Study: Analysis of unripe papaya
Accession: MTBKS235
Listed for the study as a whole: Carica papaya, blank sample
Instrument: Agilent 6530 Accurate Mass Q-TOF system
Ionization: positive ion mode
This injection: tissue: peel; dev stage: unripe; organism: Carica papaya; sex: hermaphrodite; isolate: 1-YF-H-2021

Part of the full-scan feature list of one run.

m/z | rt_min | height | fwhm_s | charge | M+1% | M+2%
118.085 | 2.02 | 2.1e3 | 5 | - | - | -
149.058 | 2.02 | 1.5e3 | 2 | - | - | -
712.196 | 2.02 | 1.4e3 | 3 | - | - | -
365.104 | 2.03 | 3.1e3 | 6 | - | - | -
289.558 | 2.03 | 2.6e3 | 6 | - | - | -
837.135 | 2.03 | 2.4e3 | 5 | 1 | 45 | -
271.078 | 2.03 | 1.4e3 | 1 | - | - | -
267.256 | 2.03 | 1.3e3 | 2 | - | - | -
370.585 | 2.03 | 2.3e3 | 5 | - | - | -
155.973 | 2.03 | 2.3e3 | 11 | - | - | -
128.954 | 2.04 | 1.8e3 | 4 | - | - | -
276.003 | 2.04 | 2.8e3 | 4 | - | - | -
458.184 | 2.04 | 2.3e3 | 3 | - | - | -
61.039 | 2.04 | 1.3e3 | 5 | - | - | -
396.035 | 2.05 | 2.1e3 | 7 | - | - | -
140.060 | 2.05 | 1.8e3 | 5 | - | - | -
443.046 | 2.05 | 1.5e3 | 8 | - | - | -
205.105 | 2.05 | 3.0e3 | 2 | - | - | -
323.145 | 2.05 | 1.3e3 | 5 | - | - | -
157.967 | 2.06 | 1.8e3 | 2 | - | - | -
144.063 | 2.06 | 1.5e3 | 2 | - | - | -
118.083 | 2.06 | 1.3e3 | 1 | - | - | -
130.974 | 2.07 | 2.3e3 | 5 | - | - | -
371.025 | 2.07 | 1.2e3 | 2 | - | - | -
339.164 | 2.07 | 1.2e3 | 1 | - | - | -
128.957 | 2.07 | 1.8e3 | 1 | - | - | -
158.079 | 2.07 | 1.7e3 | 4 | - | - | -
142.965 | 2.07 | 1.5e3 | 2 | - | - | -
175.974 | 2.08 | 2.4e3 | 3 | - | - | -
114.974 | 2.08 | 1.3e3 | 1 | - | - | -
296.128 | 2.08 | 2.4e3 | 1 | - | - | -
231.990 | 2.08 | 1.2e3 | 6 | - | - | -
112.956 | 2.09 | 1.4e3 | 1 | - | - | -
113.079 | 2.09 | 1.6e3 | 7 | - | - | -
310.116 | 2.10 | 1.4e3 | 2 | - | - | -
126.959 | 2.10 | 1.2e3 | 2 | - | - | -
115.088 | 2.10 | 1.7e3 | 6 | - | - | -
157.096 | 2.11 | 1.9e3 | 6 | - | - | -
139.971 | 2.11 | 1.2e3 | 4 | - | - | -
301.139 | 2.12 | 1.5e3 | 9 | - | - | -
